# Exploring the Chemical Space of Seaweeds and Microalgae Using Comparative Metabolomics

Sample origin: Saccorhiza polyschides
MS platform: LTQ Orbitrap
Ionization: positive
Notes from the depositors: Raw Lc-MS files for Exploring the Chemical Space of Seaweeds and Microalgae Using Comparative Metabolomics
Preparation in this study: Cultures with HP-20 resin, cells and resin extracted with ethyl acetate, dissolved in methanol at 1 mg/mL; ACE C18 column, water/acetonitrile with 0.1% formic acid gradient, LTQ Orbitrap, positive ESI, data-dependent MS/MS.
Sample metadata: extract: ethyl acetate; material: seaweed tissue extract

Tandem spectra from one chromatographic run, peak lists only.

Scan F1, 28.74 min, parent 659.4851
<peak_mz>347.2182 348.2215 403.2447 631.4885 632.4919</peak_mz>
<height>100 20 21 38 14</height>

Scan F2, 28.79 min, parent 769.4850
<peak_mz>489.2444 490.2480 521.3070 522.3107 589.4811</peak_mz>
<height>100 20 58 14 6</height>

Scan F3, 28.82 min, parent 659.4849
<peak_mz>319.2230 347.2181 348.2216 403.2443 404.2472 631.4883 632.4920</peak_mz>
<height>5 100 19 20 6 38 13</height>

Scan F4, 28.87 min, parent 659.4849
<peak_mz>347.2184 348.2219 403.2446 404.2488 631.4884 632.4924</peak_mz>
<height>100 18 21 5 34 15</height>

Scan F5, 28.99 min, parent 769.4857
<peak_mz>489.2446 490.2483 521.3071 522.3108</peak_mz>
<height>100 25 57 17</height>

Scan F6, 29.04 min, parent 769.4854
<peak_mz>489.2445 490.2481 521.3069 522.3102</peak_mz>
<height>100 27 58 16</height>

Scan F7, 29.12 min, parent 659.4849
<peak_mz>347.2183 348.2217 403.2443 404.2486 631.4884 632.4922</peak_mz>
<height>100 15 21 4 37 13</height>

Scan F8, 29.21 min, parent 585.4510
<peak_mz>337.2731 475.3927 493.4028 494.4067 511.4124 567.4387 568.4430</peak_mz>
<height>19 11 48 11 14 100 13</height>

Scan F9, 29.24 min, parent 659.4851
<peak_mz>347.2181 348.2216 403.2443 404.2474 631.4885 632.4928</peak_mz>
<height>100 18 22 4 29 13</height>

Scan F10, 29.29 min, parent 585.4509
<peak_mz>231.1741 337.2731 475.3928 493.4033 494.4065 511.4126 567.4390 568.4427</peak_mz>
<height>4 24 9 44 9 11 100 13</height>

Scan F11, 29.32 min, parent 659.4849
<peak_mz>347.2183 348.2219 403.2448 404.2470 581.3953 631.4888 632.4922 641.4181</peak_mz>
<height>100 18 20 4 5 32 13 18</height>

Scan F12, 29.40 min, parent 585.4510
<peak_mz>231.1740 337.2731 475.3929 493.4030 494.4065 511.4126 567.4389 568.4437</peak_mz>
<height>6 25 10 46 9 13 100 14</height>

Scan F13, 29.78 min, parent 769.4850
<peak_mz>489.2446 490.2480 521.3070 522.3104</peak_mz>
<height>100 22 59 14</height>

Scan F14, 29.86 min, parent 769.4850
<peak_mz>489.2447 490.2483 521.3071 522.3105</peak_mz>
<height>100 22 61 14</height>

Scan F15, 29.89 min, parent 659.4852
<peak_mz>347.2183 348.2216 403.2444 631.4886 632.4925</peak_mz>
<height>100 16 19 21 8</height>

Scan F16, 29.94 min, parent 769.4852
<peak_mz>489.2444 490.2481 521.3070 522.3103</peak_mz>
<height>100 20 57 12</height>

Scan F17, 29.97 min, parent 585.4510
<peak_mz>231.1742 337.2731 475.3918 493.4031 494.4064 511.4132 567.4390 568.4424</peak_mz>
<height>5 23 13 48 9 14 100 17</height>

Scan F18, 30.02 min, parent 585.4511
<peak_mz>231.1741 337.2729 339.2878 371.2272 475.3930 493.4030 494.4061 511.4133 549.4285 567.4390 568.4424</peak_mz>
<height>5 24 5 5 10 47 9 13 5 100 19</height>

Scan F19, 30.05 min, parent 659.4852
<peak_mz>347.2183 348.2219 403.2446 631.4887 632.4914</peak_mz>
<height>100 17 22 20 8</height>

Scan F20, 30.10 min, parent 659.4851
<peak_mz>319.2238 347.2183 348.2219 403.2446 631.4886 632.4911</peak_mz>
<height>5 100 16 20 19 9</height>

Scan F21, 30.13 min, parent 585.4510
<peak_mz>337.2730 371.2274 475.3919 493.4029 494.4055 511.4118 567.4388 568.4428</peak_mz>
<height>22 7 11 50 11 11 100 15</height>

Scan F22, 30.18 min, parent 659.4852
<peak_mz>319.2234 347.2182 348.2216 403.2444 631.4886 632.4929</peak_mz>
<height>4 100 18 22 20 8</height>

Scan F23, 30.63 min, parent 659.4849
<peak_mz>347.2185 348.2219 403.2447 404.2464 631.4883 632.4949</peak_mz>
<height>100 14 22 4 15 4</height>

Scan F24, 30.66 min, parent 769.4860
<peak_mz>489.2449 490.2490 521.3075 522.3101 571.4701 589.4811 590.4865 607.4337 644.5372</peak_mz>
<height>100 27 55 14 6 20 6 31 4</height>

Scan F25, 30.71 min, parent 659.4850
<peak_mz>347.2182 348.2216 403.2448 404.2477 631.4888</peak_mz>
<height>100 15 20 5 14</height>

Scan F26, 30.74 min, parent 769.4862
<peak_mz>391.2844 489.2447 490.2482 521.3073 522.3101 589.4810 590.4847 607.4340 644.5277 751.4739</peak_mz>
<height>5 100 17 53 14 20 4 40 6 7</height>

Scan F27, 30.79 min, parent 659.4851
<peak_mz>347.2184 348.2217 403.2448 404.2476 631.4893 632.4938</peak_mz>
<height>100 14 21 5 13 6</height>

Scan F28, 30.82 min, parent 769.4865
<peak_mz>251.7677 256.0075 256.0467 292.9998 328.8398 337.2728 418.9849 472.9983 489.2447 490.2489 521.3070 522.3112 524.9838 538.1649 571.4680 589.4821 590.4858 607.4337 617.7867 620.7056 644.5260 648.5842 733.4645 751.4705</peak_mz>
<height>5 5 4 4 4 5 4 5 100 17 57 14 5 4 7 30 11 60 4 4 7 4 9 9</height>

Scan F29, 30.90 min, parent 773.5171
<peak_mz>493.2759 494.2792 521.3071 522.3116</peak_mz>
<height>100 22 43 10</height>

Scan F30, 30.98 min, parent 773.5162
<peak_mz>493.2758 494.2797 521.3073 522.3110</peak_mz>
<height>100 22 39 10</height>

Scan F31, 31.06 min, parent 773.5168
<peak_mz>493.2757 494.2790 521.3066 522.3111</peak_mz>
<height>100 23 40 6</height>

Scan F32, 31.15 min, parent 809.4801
<peak_mz>391.2845 504.3656 517.2753 518.2785 522.3777 533.2706 534.2739 699.3646</peak_mz>
<height>4 5 100 22 7 48 13 4</height>

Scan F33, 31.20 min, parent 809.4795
<peak_mz>504.3668 517.2756 518.2794 522.3763 533.2712 534.2744 699.3727</peak_mz>
<height>6 100 22 6 49 11 4</height>

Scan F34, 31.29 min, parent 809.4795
<peak_mz>504.3677 517.2757 518.2792 522.3787 533.2711 534.2747 644.5375 699.3708 802.1636</peak_mz>
<height>6 100 25 8 69 16 6 7 6</height>

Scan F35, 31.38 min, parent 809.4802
<peak_mz>212.2411 251.7838 256.0452 256.0742 256.1721 292.9353 356.6841 404.9648 411.4192 504.3672 517.2761 518.2800 522.3779 530.3799 533.2711 534.2742 644.5667 699.3752 700.3818 802.1638</peak_mz>
<height>4 6 5 5 4 5 4 5 4 12 100 19 12 4 93 22 9 5 4 6</height>

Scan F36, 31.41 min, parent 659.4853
<peak_mz>216.8549 243.2088 251.7786 256.0576 293.2141 316.3331 347.2183 348.2229 350.6567 398.9341 403.2446 461.9310 472.9758 478.3413 631.4897 641.4776 644.5475</peak_mz>
<height>4 4 6 6 5 5 100 11 4 5 31 5 6 4 9 10 9</height>

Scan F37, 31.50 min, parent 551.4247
<peak_mz>205.1583 208.1107 255.9506 255.9853 256.0151 260.1985 290.8505 302.6934 328.8468 349.0753 393.3152 397.3174 420.8033 459.3606 472.9648 475.8086 537.6565</peak_mz>
<height>9 7 6 9 6 5 6 8 7 6 15 7 7 100 7 6 6</height>

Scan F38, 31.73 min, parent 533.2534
<peak_mz>433.2375 434.2424 460.2249 461.2325 462.2362 476.2564 477.2633 478.2687 488.2557 489.2649 504.2500 505.2572</peak_mz>
<height>19 5 21 100 30 25 22 5 5 5 9 8</height>

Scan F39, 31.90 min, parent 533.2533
<peak_mz>161.1516 210.2018 228.9007 251.7794 256.0285 256.0619 292.9280 328.8545 433.2376 434.2422 460.2253 461.2326 462.2359 474.2369 476.2555 477.2632 478.2691 504.2491 505.2554</peak_mz>
<height>4 4 5 5 6 5 5 4 16 5 26 100 34 5 29 20 5 12 10</height>

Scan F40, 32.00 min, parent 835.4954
<peak_mz>251.7735 255.9556 255.9802 256.0544 376.2671 391.2847 418.9536 502.3487 504.3669 505.3704 517.2757 518.2780 522.3774 523.3813 525.3161 530.3825 531.3844 533.2711 534.2737 543.2914 544.2966 548.3932 549.3966 559.2868 574.1363 644.5433 802.1715 826.4806</peak_mz>
<height>6 8 6 8 5 6 6 9 78 19 100 18 89 29 6 50 15 96 22 48 11 34 14 28 6 9 7 6</height>

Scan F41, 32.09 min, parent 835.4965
<peak_mz>255.8994 256.0848 292.8787 292.9199 328.8305 502.3517 504.3669 505.3698 517.2761 518.2788 520.3636 522.3772 523.3805 530.3821 531.3867 533.2708 534.2754 543.2925 544.2980 548.3939 549.3958 550.4116 559.2864 562.5583 614.9394 644.5094 782.5173 802.1721</peak_mz>
<height>5 4 4 5 5 9 69 25 100 23 8 77 23 40 11 47 15 34 9 27 10 7 24 4 5 8 4 8</height>

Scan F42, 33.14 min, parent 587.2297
<peak_mz>482.2094 483.2174 484.2220 496.1892 500.2183 509.1963 511.2123 512.2158 527.2072 528.2109 541.2236 543.2383 544.2419</peak_mz>
<height>8 18 8 8 4 4 80 30 68 25 4 100 37</height>

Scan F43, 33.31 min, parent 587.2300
<peak_mz>482.2105 483.2179 484.2226 496.1907 509.1977 511.2126 512.2160 513.2261 527.2075 528.2112 529.2148 543.2386 544.2422 545.2491</peak_mz>
<height>7 17 8 6 4 71 25 5 61 20 4 100 39 8</height>

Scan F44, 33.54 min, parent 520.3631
<peak_mz>140.9442 198.9289 199.8501 203.1532 220.1718 228.8896 251.7704 256.0497 256.0830 256.1082 259.2843 277.8229 279.9391 306.1530 328.8410 365.4090 386.9257 390.0726 407.2625 472.9814 500.1237 502.3531 503.3577</peak_mz>
<height>5 8 6 6 5 6 8 7 7 6 5 5 5 5 8 6 6 5 6 10 6 100 18</height>

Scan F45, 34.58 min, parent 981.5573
<peak_mz>517.2787 679.3307 680.3341 705.3463 706.3492 819.5014 820.5067</peak_mz>
<height>7 100 28 36 11 10 5</height>

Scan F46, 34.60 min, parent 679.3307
<peak_mz>347.0954 405.1375 517.2782 518.2814</peak_mz>
<height>7 13 100 22</height>

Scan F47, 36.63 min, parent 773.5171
<peak_mz>469.2766 491.2621 492.2655 523.3243 524.3282 545.3086 704.5425</peak_mz>
<height>6 100 22 56 18 11 5</height>

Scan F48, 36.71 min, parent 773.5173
<peak_mz>491.2622 492.2656 523.3245 524.3279 545.3090 546.3120 704.5427</peak_mz>
<height>100 23 61 15 12 4 9</height>

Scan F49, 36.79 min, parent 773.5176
<peak_mz>469.2779 491.2622 492.2657 523.3246 524.3281 545.3101 704.5444 705.5466</peak_mz>
<height>6 100 22 59 12 10 9 6</height>

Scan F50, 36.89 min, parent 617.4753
<peak_mz>341.2690 363.2509 364.2538 367.2845 389.2667 390.2701</peak_mz>
<height>7 53 8 12 100 14</height>

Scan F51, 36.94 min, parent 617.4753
<peak_mz>341.2704 363.2510 364.2546 367.2851 389.2667 390.2703</peak_mz>
<height>7 52 10 10 100 17</height>
